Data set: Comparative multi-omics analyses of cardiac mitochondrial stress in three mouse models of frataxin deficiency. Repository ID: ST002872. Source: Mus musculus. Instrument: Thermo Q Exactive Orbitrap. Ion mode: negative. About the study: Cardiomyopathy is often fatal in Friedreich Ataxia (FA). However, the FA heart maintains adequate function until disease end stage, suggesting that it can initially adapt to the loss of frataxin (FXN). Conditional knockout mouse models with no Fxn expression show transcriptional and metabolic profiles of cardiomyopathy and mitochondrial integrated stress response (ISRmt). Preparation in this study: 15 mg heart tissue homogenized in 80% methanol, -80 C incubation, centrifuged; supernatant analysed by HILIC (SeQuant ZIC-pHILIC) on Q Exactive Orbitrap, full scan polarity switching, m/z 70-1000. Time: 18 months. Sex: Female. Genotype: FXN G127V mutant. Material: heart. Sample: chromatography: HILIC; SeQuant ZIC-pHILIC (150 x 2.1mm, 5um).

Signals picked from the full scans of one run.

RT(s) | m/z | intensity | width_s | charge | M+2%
121 | 303.233 | 1.8e4 | 8 | - | -
121 | 151.008 | 1.6e4 | 24 | - | -
121 | 199.061 | 1.4e4 | 24 | - | -
122 | 269.122 | 7.2e4 | 10 | - | -
122 | 288.997 | 3.8e4 | 6 | - | -
122 | 341.155 | 2.2e4 | 10 | - | -
122 | 177.034 | 1.9e4 | 70 | - | -
122 | 301.056 | 1.7e4 | 170 | - | -
123 | 249.153 | 7.8e4 | 9 | - | -
123 | 251.128 | 3.0e4 | 8 | - | -
123 | 212.075 | 2.2e4 | 6 | - | -
123 | 369.050 | 1.5e4 | 8 | - | -
123 | 137.010 | 1.2e4 | 11 | - | -
125 | 367.233 | 8.5e4 | 10 | 1 | -
125 | 447.134 | 4.7e4 | 11 | - | -
125 | 368.174 | 4.4e4 | 10 | - | -
125 | 269.248 | 2.6e4 | 45 | - | -
125 | 279.233 | 2.4e4 | 13 | - | -
125 | 297.243 | 2.2e4 | 22 | - | -
125 | 277.144 | 2.2e4 | 138 | - | -
125 | 285.270 | 1.9e4 | 14 | - | -
125 | 150.004 | 1.8e4 | 31 | - | -
125 | 275.202 | 1.8e4 | 6 | - | -
125 | 144.992 | 1.6e4 | 6 | - | -
125 | 431.047 | 1.5e4 | 6 | - | -
126 | 281.143 | 8.3e4 | 9 | - | -
126 | 146.987 | 4.3e4 | 6 | - | -
126 | 253.217 | 3.4e4 | 15 | - | -
126 | 249.186 | 3.2e4 | 11 | - | -
126 | 263.132 | 1.7e4 | 8 | - | -
126 | 246.057 | 1.3e4 | 10 | - | -
126 | 187.015 | 1.3e4 | 10 | - | -
127 | 239.129 | 1.6e5 | 9 | 1 | -
127 | 269.212 | 3.3e4 | 17 | - | -
127 | 315.064 | 2.3e4 | 8 | - | -
127 | 267.196 | 2.2e4 | 14 | - | -
127 | 83.014 | 1.4e4 | 39 | - | -
127 | 253.093 | 1.4e4 | 10 | - | -
128 | 227.202 | 1.6e5 | 15 | 1 | -
128 | 274.980 | 1.0e5 | 9 | - | -
128 | 154.993 | 2.1e4 | 348 | - | -
128 | 225.186 | 2.0e4 | 8 | - | -
128 | 151.008 | 1.6e4 | 13 | - | -
128 | 100.012 | 1.6e4 | 9 | - | -
130 | 237.149 | 4.7e4 | 13 | - | -
130 | 225.062 | 4.6e4 | 13 | - | -
130 | 223.170 | 3.3e4 | 10 | - | -
130 | 309.192 | 2.9e4 | 6 | - | -
130 | 689.359 | 2.8e4 | 14 | - | -
130 | 247.170 | 2.4e4 | 10 | - | -
130 | 733.385 | 2.4e4 | 10 | - | -
130 | 119.976 | 2.1e4 | 17 | - | -
130 | 177.048 | 2.0e4 | 45 | - | -
130 | 294.982 | 1.7e4 | 5 | - | -
130 | 164.046 | 1.6e4 | 9 | - | -
130 | 777.411 | 1.5e4 | 8 | - | -
131 | 213.186 | 4.8e4 | 15 | - | -
131 | 233.046 | 4.3e4 | 9 | - | -
131 | 121.041 | 3.8e4 | 17 | - | -
131 | 645.333 | 3.0e4 | 14 | - | -
131 | 211.170 | 2.0e4 | 9 | - | -
131 | 132.868 | 1.5e4 | 27 | - | -
131 | 232.046 | 1.4e4 | 52 | - | -
132 | 319.158 | 2.7e4 | 8 | - | -
132 | 317.197 | 2.4e4 | 8 | - | -
132 | 163.061 | 1.6e4 | 13 | - | -
132 | 166.062 | 1.3e4 | 13 | - | -
134 | 293.176 | 9.2e4 | 12 | - | -
134 | 582.377 | 4.7e4 | 18 | 1 | -
134 | 561.312 | 3.5e4 | 10 | - | -
134 | 605.339 | 2.1e4 | 10 | - | -
134 | 112.012 | 1.5e4 | 17 | - | -
135 | 239.165 | 7.2e4 | 10 | - | -
135 | 517.286 | 4.8e4 | 12 | - | -
135 | 109.000 | 4.8e4 | 21 | - | -
135 | 241.181 | 4.4e4 | 12 | - | -
135 | 197.154 | 4.4e4 | 12 | - | -
135 | 601.307 | 3.2e4 | 13 | - | -
135 | 557.281 | 3.0e4 | 12 | - | -
135 | 274.112 | 2.7e4 | 5 | - | -
135 | 309.171 | 2.2e4 | 20 | - | -
135 | 125.900 | 2.1e4 | 12 | - | -
135 | 404.015 | 1.8e4 | 6 | - | -
135 | 151.020 | 1.8e4 | 19 | - | -
135 | 100.985 | 1.4e4 | 18 | - | -
136 | 201.149 | 3.2e4 | 12 | - | -
136 | 401.040 | 2.0e4 | 6 | - | -
136 | 271.228 | 1.7e4 | 8 | - | -
136 | 119.039 | 1.3e4 | 14 | - | -
137 | 289.184 | 8.3e4 | 13 | - | -
137 | 473.260 | 4.4e4 | 10 | - | -
137 | 177.905 | 2.1e4 | 60 | - | -
137 | 295.122 | 2.1e4 | 6 | - | -
139 | 209.118 | 1.5e5 | 9 | - | -
139 | 185.154 | 8.5e4 | 10 | - | -
139 | 215.165 | 5.5e4 | 13 | - | -
139 | 279.973 | 2.9e4 | 8 | - | -
139 | 277.976 | 2.9e4 | 10 | - | -
139 | 195.139 | 2.4e4 | 19 | - | -
139 | 244.137 | 2.2e4 | 8 | - | -
139 | 204.924 | 1.8e4 | 52 | - | -
139 | 231.160 | 1.4e4 | 5 | - | -
140 | 513.254 | 1.9e4 | 10 | - | -
140 | 152.002 | 1.9e4 | 184 | - | -
141 | 213.149 | 1.5e5 | 10 | 1 | -
141 | 255.010 | 5.4e4 | 10 | - | -
141 | 429.234 | 4.1e4 | 9 | - | -
141 | 183.139 | 2.8e4 | 17 | - | -
141 | 229.144 | 2.2e4 | 21 | - | -
141 | 110.044 | 1.6e4 | 10 | - | -
141 | 115.023 | 1.6e4 | 194 | - | -
141 | 554.345 | 1.5e4 | 12 | - | -
141 | 217.035 | 1.3e4 | 9 | - | -
143 | 149.989 | 8.7e4 | 50 | - | -
143 | 118.992 | 5.7e4 | 8 | - | -
143 | 223.020 | 4.2e4 | 9 | - | -
143 | 251.129 | 3.1e4 | 13 | - | -
143 | 85.004 | 2.9e4 | 179 | - | -
143 | 272.096 | 2.4e4 | 9 | - | -
143 | 385.208 | 2.4e4 | 8 | - | -
143 | 151.008 | 1.9e4 | 13 | - | -
143 | 183.066 | 1.7e4 | 51 | - | -
143 | 159.041 | 1.6e4 | 31 | - | -
143 | 146.908 | 1.5e4 | 12 | - | -
143 | 313.238 | 1.3e4 | 8 | - | -
144 | 162.982 | 1.3e5 | 9 | - | -
144 | 271.119 | 1.4e4 | 10 | - | -
144 | 132.900 | 1.3e4 | 13 | - | -
145 | 225.007 | 1.6e4 | 8 | - | -
145 | 160.025 | 1.4e4 | 15 | - | -
146 | 320.042 | 1.1e5 | 10 | - | -
146 | 211.134 | 3.3e4 | 18 | - | -
146 | 260.096 | 1.8e4 | 8 | - | -
146 | 187.072 | 1.4e4 | 58 | - | -
146 | 220.948 | 1.3e4 | 14 | - | -
148 | 185.118 | 1.3e5 | 10 | - | -
148 | 149.988 | 8.5e4 | 64 | - | -
148 | 149.989 | 7.7e4 | 21 | - | -
148 | 148.952 | 6.5e4 | 8 | - | -
148 | 109.000 | 4.3e4 | 39 | - | -
148 | 121.041 | 3.8e4 | 33 | - | -
148 | 215.129 | 2.4e4 | 16 | - | -
148 | 311.223 | 1.9e4 | 17 | - | -
148 | 195.102 | 1.5e4 | 8 | - | -
148 | 193.050 | 1.5e4 | 30 | - | -
148 | 156.965 | 1.3e4 | 35 | - | -
149 | 227.041 | 3.5e4 | 9 | - | -
149 | 169.123 | 3.3e4 | 16 | - | -
149 | 177.048 | 2.0e4 | 33 | - | -
150 | 321.044 | 4.5e4 | 13 | - | -
150 | 112.987 | 2.9e4 | 31 | - | -
150 | 209.095 | 1.7e4 | 5 | - | -
152 | 109.006 | 1.3e5 | 8 | - | -
152 | 150.001 | 6.7e4 | 5 | - | -
152 | 109.008 | 4.5e4 | 99 | - | -
152 | 128.040 | 2.0e4 | 41 | - | -
152 | 186.041 | 1.7e4 | 139 | - | -
152 | 151.008 | 1.7e4 | 20 | - | -
152 | 119.039 | 1.5e4 | 21 | - | -
152 | 110.044 | 1.3e4 | 8 | - | -
152 | 74.962 | 1.3e4 | 24 | - | -
153 | 173.118 | 8.3e4 | 10 | - | -
153 | 251.088 | 6.3e4 | 9 | - | -
153 | 199.134 | 2.8e4 | 43 | - | -
153 | 218.103 | 1.9e4 | 147 | - | -
153 | 154.034 | 1.6e4 | 62 | - | -
153 | 170.011 | 1.3e4 | 12 | - | -
154 | 187.134 | 1.6e5 | 10 | - | -
154 | 253.144 | 7.3e4 | 18 | - | -
154 | 177.048 | 2.1e4 | 21 | - | -
154 | 193.014 | 1.6e4 | 8 | - | -
154 | 148.023 | 1.4e4 | 39 | - | -
156 | 183.102 | 4.8e4 | 12 | - | -
156 | 155.108 | 3.0e4 | 16 | - | -
156 | 315.196 | 1.4e4 | 9 | - | -
156 | 253.093 | 1.4e4 | 22 | - | -
157 | 297.134 | 2.8e4 | 12 | - | -
157 | 195.030 | 2.4e4 | 17 | - | -
157 | 160.999 | 1.6e4 | 8 | - | -
157 | 167.020 | 1.5e4 | 12 | - | -
157 | 109.009 | 1.5e4 | 10 | - | -
157 | 235.046 | 1.5e4 | 14 | - | -
157 | 156.049 | 1.3e4 | 21 | - | -
158 | 333.007 | 3.2e4 | 9 | - | -
158 | 221.082 | 3.1e4 | 8 | - | -
158 | 357.155 | 2.0e4 | 12 | - | -
158 | 100.986 | 1.7e4 | 40 | - | -
160 | 248.080 | 1.1e5 | 16 | 2 | -
160 | 110.001 | 4.3e4 | 218 | - | -
160 | 177.092 | 2.5e4 | 14 | - | -
160 | 119.976 | 1.5e4 | 14 | - | -
160 | 163.061 | 1.5e4 | 121 | - | -
161 | 112.988 | 2.6e4 | 13 | - | -
161 | 125.900 | 2.1e4 | 50 | - | -
161 | 125.097 | 1.9e4 | 5 | - | -
161 | 281.176 | 1.8e4 | 7 | - | -
161 | 108.974 | 1.7e4 | 196 | - | -
161 | 148.970 | 1.4e4 | 38 | - | -
161 | 393.092 | 1.4e4 | 11 | - | -
161 | 152.884 | 1.4e4 | 39 | - | -
